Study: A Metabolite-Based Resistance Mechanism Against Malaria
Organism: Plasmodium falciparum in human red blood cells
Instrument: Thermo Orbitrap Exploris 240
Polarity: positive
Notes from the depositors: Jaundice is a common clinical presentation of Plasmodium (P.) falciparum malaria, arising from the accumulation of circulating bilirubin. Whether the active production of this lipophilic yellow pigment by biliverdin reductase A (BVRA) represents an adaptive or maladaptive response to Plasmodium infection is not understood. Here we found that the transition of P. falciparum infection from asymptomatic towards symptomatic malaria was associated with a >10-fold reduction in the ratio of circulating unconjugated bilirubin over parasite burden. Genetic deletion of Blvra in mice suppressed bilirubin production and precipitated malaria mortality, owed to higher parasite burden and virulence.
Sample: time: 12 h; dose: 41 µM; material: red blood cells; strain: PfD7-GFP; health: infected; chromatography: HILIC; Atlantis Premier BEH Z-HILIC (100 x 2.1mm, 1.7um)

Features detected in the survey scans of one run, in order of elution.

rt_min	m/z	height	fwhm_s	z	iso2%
14.93	846.1071	9.6e4	9	-	-
14.93	895.2863	8.7e4	8	-	-
14.93	885.6378	8.7e4	14	-	-
14.93	806.0036	7.8e4	8	-	-
14.94	171.1489	2.7e5	420	-	-
14.94	840.7213	2.0e5	6	-	-
14.94	721.5257	1.7e5	17	-	-
14.94	795.4195	1.7e5	14	-	-
14.94	800.3134	1.5e5	27	-	-
14.94	839.6658	1.4e5	40	-	-
14.94	893.4696	1.3e5	53	-	-
14.94	723.2399	1.2e5	12	-	-
14.94	759.1511	1.1e5	6	-	-
14.94	893.5854	1.1e5	8	-	-
14.94	837.2738	9.4e4	6	-	-
14.94	793.1054	8.4e4	8	-	-
14.96	846.9967	1.8e5	15	-	-
14.96	887.9388	1.7e5	41	-	-
14.96	796.5793	1.7e5	12	-	-
14.96	892.2340	1.4e5	20	-	-
14.96	802.4711	1.3e5	30	-	-
14.96	765.4030	1.2e5	20	-	-
14.96	795.4730	1.2e5	10	-	-
14.96	795.9985	1.2e5	17	-	-
14.96	760.1492	8.9e4	9	-	-
14.97	795.3670	1.5e5	6	-	-
14.97	74.0974	1.2e5	18	-	-
14.97	756.5503	1.2e5	14	-	-
14.97	800.5261	8.9e4	11	-	-
14.99	799.5804	2.5e5	8	-	-
14.99	839.2208	2.0e5	5	-	-
14.99	892.0571	1.5e5	23	-	-
14.99	837.3299	1.5e5	18	-	-
14.99	802.2594	1.4e5	14	-	-
14.99	395.1225	1.2e5	8	-	-
14.99	688.5018	1.1e5	8	-	-
14.99	839.9446	1.1e5	8	-	-
14.99	688.6842	1.1e5	11	-	-
14.99	797.6828	1.1e5	7	1	-
14.99	793.2599	9.2e4	8	-	-
